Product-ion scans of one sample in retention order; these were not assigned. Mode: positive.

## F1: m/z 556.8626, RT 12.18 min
47.026 / 24, 90.974 / 48, 134.092 / 30, 145.085 / 33, 158.961 / 54, 162.916 / 25, 165.924 / 28, 180.020 / 26, 196.869 / 27, 208.890 / 35, 216.926 / 33, 224.037 / 28, 226.954 / 100, 227.952 / 29, 233.076 / 26, 249.131 / 26, 253.011 / 26, 273.215 / 27, 293.108 / 24, 304.899 / 31, 327.189 / 35, 328.847 / 27, 342.884 / 34, 352.794 / 25, 352.969 / 26, 356.721 / 34, 386.994 / 30, 412.014 / 25, 422.809 / 30, 489.654 / 25, 489.773 / 33, 499.370 / 28, 553.344 / 91, 553.837 / 31, 554.362 / 35, 554.407 / 32

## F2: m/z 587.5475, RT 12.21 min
49.928 / 14, 90.981 / 13, 132.987 / 11, 134.019 / 13, 135.003 / 12, 135.176 / 12, 140.976 / 12, 148.017 / 16, 148.930 / 10, 154.054 / 14, 158.964 / 31, 159.965 / 13, 216.927 / 17, 221.066 / 12, 226.948 / 16, 242.849 / 11, 247.127 / 10, 270.963 / 15, 282.814 / 10, 316.976 / 10, 328.784 / 16, 328.918 / 12, 341.194 / 12, 343.146 / 11, 351.862 / 11, 374.009 / 11, 388.020 / 13, 419.045 / 13, 421.239 / 10, 453.191 / 18, 461.002 / 13, 462.001 / 12, 521.388 / 14, 571.015 / 12, 585.556 / 10, 587.547 / 100

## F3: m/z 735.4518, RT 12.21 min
115.078 / 12, 175.139 / 16, 200.946 / 12, 203.124 / 10, 216.920 / 12, 222.980 / 12, 226.958 / 34, 238.007 / 10, 245.221 / 12, 262.924 / 11, 266.849 / 12, 275.128 / 12, 283.151 / 14, 305.252 / 12, 309.290 / 10, 319.220 / 11, 324.989 / 10, 392.891 / 15, 400.826 / 12, 411.454 / 11, 413.792 / 11, 432.995 / 13, 437.187 / 10, 447.837 / 13, 458.300 / 11, 501.163 / 10, 536.311 / 12, 537.423 / 10, 566.776 / 12, 596.978 / 10, 665.202 / 10, 693.479 / 11, 698.467 / 12, 733.484 / 11, 733.526 / 14, 735.447 / 100

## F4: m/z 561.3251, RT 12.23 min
82.942 / 12, 120.007 / 12, 120.989 / 12, 139.040 / 13, 159.982 / 13, 160.966 / 12, 162.993 / 11, 176.069 / 10, 184.890 / 23, 197.001 / 12, 217.936 / 11, 226.951 / 23, 230.067 / 10, 243.947 / 12, 245.782 / 9, 256.980 / 10, 280.262 / 11, 294.925 / 9, 295.185 / 10, 300.778 / 11, 330.868 / 12, 332.189 / 12, 374.267 / 11, 419.188 / 11, 437.187 / 12, 470.325 / 11, 503.337 / 10, 515.317 / 17, 523.147 / 10, 557.375 / 10, 558.535 / 10, 558.944 / 12, 559.384 / 35, 559.517 / 80, 559.614 / 16, 561.326 / 100

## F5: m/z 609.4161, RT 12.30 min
86.930 / 12, 135.001 / 8, 175.953 / 8, 176.990 / 9, 198.978 / 8, 202.901 / 10, 210.895 / 8, 216.921 / 7, 218.920 / 11, 228.986 / 8, 236.926 / 10, 274.917 / 9, 276.921 / 7, 277.083 / 13, 281.166 / 12, 281.288 / 8, 283.265 / 8, 299.312 / 8, 309.322 / 8, 311.325 / 14, 324.763 / 8, 328.348 / 10, 335.028 / 8, 371.250 / 8, 382.204 / 10, 383.168 / 8, 403.206 / 8, 441.315 / 7, 443.046 / 8, 471.317 / 9, 507.923 / 9, 550.987 / 9, 561.225 / 9, 605.903 / 7, 607.388 / 7, 609.418 / 100

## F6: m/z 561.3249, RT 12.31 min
90.976 / 19, 125.878 / 16, 135.008 / 12, 137.060 / 20, 158.963 / 17, 192.899 / 11, 208.893 / 13, 210.880 / 15, 216.957 / 13, 218.916 / 16, 249.144 / 13, 253.015 / 12, 291.946 / 11, 315.188 / 12, 322.968 / 11, 333.193 / 11, 334.806 / 11, 354.971 / 13, 357.387 / 12, 357.913 / 13, 380.798 / 13, 403.194 / 11, 419.180 / 13, 457.277 / 18, 458.275 / 19, 515.193 / 13, 515.320 / 16, 520.023 / 16, 526.954 / 17, 527.374 / 13, 536.346 / 13, 558.426 / 13, 559.378 / 76, 559.517 / 100, 559.624 / 12, 561.328 / 54

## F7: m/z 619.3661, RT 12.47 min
96.919 / 8, 103.984 / 9, 147.001 / 8, 162.045 / 7, 175.949 / 15, 208.924 / 13, 216.935 / 8, 218.916 / 7, 242.842 / 8, 255.159 / 9, 277.145 / 9, 282.278 / 8, 282.947 / 9, 284.155 / 8, 286.983 / 9, 287.162 / 7, 311.096 / 12, 319.216 / 7, 322.799 / 8, 358.925 / 7, 390.957 / 9, 417.219 / 7, 430.317 / 9, 469.047 / 8, 502.845 / 11, 524.564 / 9, 543.365 / 9, 560.531 / 8, 574.358 / 8, 588.893 / 9, 594.943 / 10, 615.610 / 9, 616.582 / 9, 617.400 / 16, 617.460 / 8, 619.366 / 100

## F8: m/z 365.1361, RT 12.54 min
90.977 / 72, 124.115 / 28, 132.983 / 42, 133.982 / 72, 158.960 / 100, 162.042 / 28, 183.187 / 56, 193.177 / 42, 221.131 / 35, 317.280 / 64, 349.321 / 23, 363.167 / 31, 365.136 / 51

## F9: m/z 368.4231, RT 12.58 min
90.979 / 7, 95.088 / 6, 109.875 / 4, 133.078 / 7, 144.137 / 4, 162.903 / 2, 174.993 / 4, 184.893 / 3, 226.220 / 5, 232.888 / 4, 251.312 / 4, 267.270 / 5, 300.973 / 4, 324.322 / 22, 324.375 / 5, 325.323 / 16, 350.326 / 3, 366.835 / 3, 368.425 / 100

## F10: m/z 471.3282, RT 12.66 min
134.996 / 13, 138.988 / 16, 154.061 / 10, 175.033 / 10, 184.886 / 11, 196.981 / 17, 200.951 / 12, 206.866 / 9, 216.924 / 5, 234.971 / 16, 236.931 / 10, 238.952 / 7, 268.120 / 13, 271.116 / 12, 280.991 / 9, 304.977 / 17, 305.071 / 8, 381.306 / 13, 384.433 / 7, 385.225 / 6, 416.428 / 16, 427.280 / 9, 427.313 / 9, 428.007 / 7, 455.275 / 11, 460.204 / 7, 468.467 / 9, 469.306 / 14, 469.340 / 16, 469.376 / 20, 471.325 / 100

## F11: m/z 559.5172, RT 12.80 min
87.045 / 12, 90.980 / 19, 120.987 / 8, 158.966 / 16, 184.888 / 11, 184.973 / 10, 190.011 / 11, 191.075 / 12, 216.923 / 15, 220.966 / 9, 226.954 / 9, 226.981 / 11, 249.141 / 11, 268.827 / 11, 294.956 / 10, 300.826 / 14, 302.971 / 9, 305.162 / 11, 322.989 / 11, 337.197 / 10, 338.110 / 11, 361.976 / 9, 375.191 / 11, 417.257 / 10, 431.351 / 11, 434.971 / 10, 484.518 / 12, 515.319 / 21, 517.344 / 9, 525.323 / 12, 533.064 / 11, 537.281 / 8, 557.268 / 13, 557.421 / 9, 557.503 / 17, 559.517 / 100

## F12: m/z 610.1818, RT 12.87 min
120.006 / 11, 147.067 / 22, 149.045 / 33, 167.049 / 11, 202.988 / 11, 221.083 / 30, 223.062 / 11, 239.092 / 50, 240.092 / 14, 241.094 / 20, 247.126 / 11, 252.872 / 12, 259.707 / 11, 281.050 / 25, 285.007 / 35, 299.061 / 40, 300.060 / 27, 310.307 / 13, 327.329 / 11, 342.994 / 11, 344.990 / 12, 354.352 / 12, 355.067 / 100, 355.134 / 19, 356.069 / 40, 357.074 / 37, 368.329 / 12, 400.983 / 23, 401.977 / 20, 402.004 / 13, 418.996 / 20, 419.993 / 12, 489.046 / 15, 489.086 / 11, 584.424 / 12, 607.332 / 11

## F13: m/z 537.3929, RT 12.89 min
134.018 / 11, 135.003 / 10, 148.983 / 9, 169.911 / 8, 176.065 / 8, 182.963 / 9, 185.015 / 11, 197.014 / 12, 224.883 / 15, 226.948 / 10, 232.897 / 10, 240.922 / 9, 252.853 / 9, 256.261 / 10, 275.262 / 13, 277.026 / 11, 281.297 / 11, 282.278 / 38, 284.299 / 19, 303.077 / 9, 363.788 / 11, 363.814 / 9, 369.205 / 12, 379.781 / 8, 381.837 / 10, 397.810 / 10, 403.061 / 9, 426.797 / 8, 453.791 / 12, 489.816 / 8, 505.983 / 11, 514.334 / 12, 529.140 / 8, 535.363 / 9, 535.630 / 9, 537.390 / 100

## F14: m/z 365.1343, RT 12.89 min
90.977 / 42, 131.978 / 46, 134.982 / 67, 145.074 / 60, 158.965 / 42, 159.966 / 60, 160.180 / 35, 160.200 / 23, 166.162 / 39, 183.197 / 44, 184.888 / 55, 195.018 / 60, 199.101 / 47, 226.956 / 100, 233.073 / 43, 284.295 / 30, 325.325 / 48

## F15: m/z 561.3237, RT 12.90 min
87.043 / 13, 132.985 / 10, 135.003 / 9, 138.908 / 12, 158.963 / 13, 163.000 / 11, 176.068 / 9, 188.973 / 10, 190.040 / 11, 226.953 / 11, 228.898 / 11, 233.073 / 10, 240.857 / 11, 242.288 / 14, 264.948 / 9, 290.957 / 11, 298.025 / 11, 313.995 / 8, 324.014 / 8, 324.325 / 12, 345.037 / 10, 358.141 / 10, 370.912 / 10, 445.256 / 9, 457.278 / 14, 503.295 / 9, 517.314 / 9, 524.359 / 13, 538.846 / 10, 549.758 / 10, 558.528 / 12, 558.838 / 9, 559.379 / 80, 559.439 / 21, 559.517 / 100, 561.323 / 72

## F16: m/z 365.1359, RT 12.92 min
138.904 / 31, 158.965 / 32, 162.045 / 100, 162.991 / 47, 226.951 / 43, 229.085 / 72, 275.774 / 38, 309.223 / 39, 323.046 / 54

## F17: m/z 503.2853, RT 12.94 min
162.048 / 9, 168.070 / 10, 176.069 / 11, 184.892 / 12, 189.056 / 5, 228.920 / 11, 231.094 / 6, 256.910 / 6, 280.999 / 8, 301.006 / 8, 319.257 / 5, 357.196 / 8, 371.156 / 8, 387.246 / 7, 399.240 / 20, 400.243 / 9, 437.084 / 4, 437.217 / 7, 437.529 / 7, 453.997 / 5, 457.196 / 8, 457.280 / 16, 458.212 / 7, 458.268 / 6, 462.127 / 10, 495.825 / 5, 501.306 / 12, 501.365 / 6, 501.460 / 9, 503.284 / 100

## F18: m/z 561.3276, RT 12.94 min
87.042 / 20, 107.965 / 19, 109.104 / 16, 118.100 / 16, 158.974 / 15, 176.072 / 18, 191.026 / 14, 206.902 / 16, 216.012 / 12, 233.005 / 23, 233.928 / 14, 243.125 / 14, 245.194 / 19, 258.937 / 19, 280.263 / 15, 282.283 / 13, 283.152 / 16, 288.161 / 12, 301.068 / 12, 309.333 / 12, 358.942 / 17, 359.100 / 16, 361.938 / 14, 369.144 / 24, 379.207 / 15, 446.355 / 13, 460.999 / 12, 490.915 / 14, 496.006 / 11, 513.350 / 14, 515.322 / 21, 517.317 / 17, 557.306 / 13, 559.382 / 100, 559.516 / 73, 561.325 / 94

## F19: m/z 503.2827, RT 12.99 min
139.073 / 11, 161.815 / 16, 162.995 / 8, 164.076 / 9, 168.077 / 11, 285.041 / 10, 357.192 / 6, 361.748 / 16, 384.056 / 7, 399.231 / 15, 411.276 / 11, 412.964 / 8, 438.260 / 7, 443.339 / 10, 444.457 / 6, 455.802 / 8, 457.278 / 37, 458.275 / 6, 459.318 / 9, 467.504 / 12, 501.344 / 8, 501.381 / 8, 503.280 / 100

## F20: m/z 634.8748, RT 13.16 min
90.978 / 13, 101.070 / 10, 135.012 / 8, 139.033 / 8, 147.003 / 8, 158.966 / 16, 162.055 / 9, 174.164 / 14, 184.883 / 14, 188.926 / 9, 200.957 / 9, 216.918 / 10, 226.950 / 100, 227.004 / 13, 227.949 / 16, 252.003 / 7, 252.878 / 11, 292.234 / 10, 292.968 / 11, 296.866 / 10, 306.899 / 7, 309.363 / 11, 310.304 / 13, 343.138 / 11, 362.924 / 9, 387.244 / 10, 394.858 / 10, 502.867 / 8, 520.593 / 9, 546.966 / 7, 579.333 / 11, 585.444 / 11, 631.324 / 8, 631.401 / 9, 632.390 / 10, 632.443 / 10

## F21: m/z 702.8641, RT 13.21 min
88.051 / 5, 90.978 / 10, 92.983 / 5, 124.934 / 4, 149.081 / 4, 158.964 / 12, 158.995 / 3, 176.811 / 4, 198.953 / 4, 223.966 / 4, 226.952 / 100, 227.002 / 5, 228.956 / 5, 261.174 / 3, 292.874 / 4, 292.927 / 3, 294.944 / 9, 295.943 / 4, 300.003 / 3, 309.221 / 3, 316.389 / 5, 351.843 / 3, 362.854 / 4, 362.927 / 17, 388.855 / 4, 420.897 / 3, 422.892 / 7, 430.919 / 6, 461.238 / 3, 537.387 / 3, 550.456 / 4, 566.886 / 3, 567.463 / 4, 570.859 / 3, 636.852 / 4, 637.008 / 3

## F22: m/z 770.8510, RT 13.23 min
90.979 / 7, 120.100 / 6, 158.967 / 7, 164.012 / 6, 170.075 / 6, 184.074 / 18, 195.005 / 8, 216.924 / 6, 226.952 / 100, 227.952 / 8, 252.117 / 7, 294.866 / 6, 294.927 / 7, 298.077 / 8, 298.970 / 6, 315.293 / 6, 362.922 / 16, 363.924 / 9, 370.867 / 6, 413.913 / 7, 430.850 / 8, 430.913 / 11, 430.998 / 8, 431.902 / 12, 434.948 / 7, 495.336 / 6, 498.810 / 8, 538.409 / 7, 570.802 / 6, 578.515 / 6, 579.539 / 6, 628.535 / 10, 633.576 / 10, 705.971 / 5, 709.497 / 8, 711.526 / 6

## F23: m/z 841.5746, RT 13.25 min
95.098 / 9, 107.086 / 8, 111.119 / 10, 140.073 / 9, 145.084 / 9, 183.949 / 9, 184.071 / 36, 203.132 / 10, 207.998 / 100, 208.999 / 19, 226.947 / 20, 233.860 / 9, 236.931 / 8, 298.856 / 8, 343.252 / 8, 352.286 / 9, 362.924 / 12, 378.930 / 9, 430.927 / 12, 432.837 / 12, 502.827 / 8, 579.371 / 9, 633.585 / 23, 634.585 / 9, 635.918 / 10, 655.559 / 15, 656.570 / 9, 659.600 / 35, 660.601 / 37, 753.551 / 9, 778.585 / 12, 779.594 / 10, 836.681 / 10, 837.673 / 12, 838.622 / 10, 841.568 / 13

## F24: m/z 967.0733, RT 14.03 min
207.111 / 9, 676.880 / 13, 725.639 / 7, 777.695 / 12, 804.785 / 8, 837.756 / 7, 899.049 / 7, 908.006 / 8, 921.576 / 11, 921.745 / 9, 921.932 / 7, 922.017 / 100, 922.189 / 12, 922.445 / 8, 923.020 / 21, 923.115 / 6, 923.164 / 8, 924.041 / 8

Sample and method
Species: Mus musculus
Instrument: maXis
Study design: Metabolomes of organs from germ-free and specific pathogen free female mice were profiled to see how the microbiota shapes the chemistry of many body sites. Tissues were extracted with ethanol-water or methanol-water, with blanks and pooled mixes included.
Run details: genotype: specific pathogen free; method: extraction ethanol-water (9:1); C18 positive ESI; extract: ethanol-water (9:1); sex: female; health: healthy
Project: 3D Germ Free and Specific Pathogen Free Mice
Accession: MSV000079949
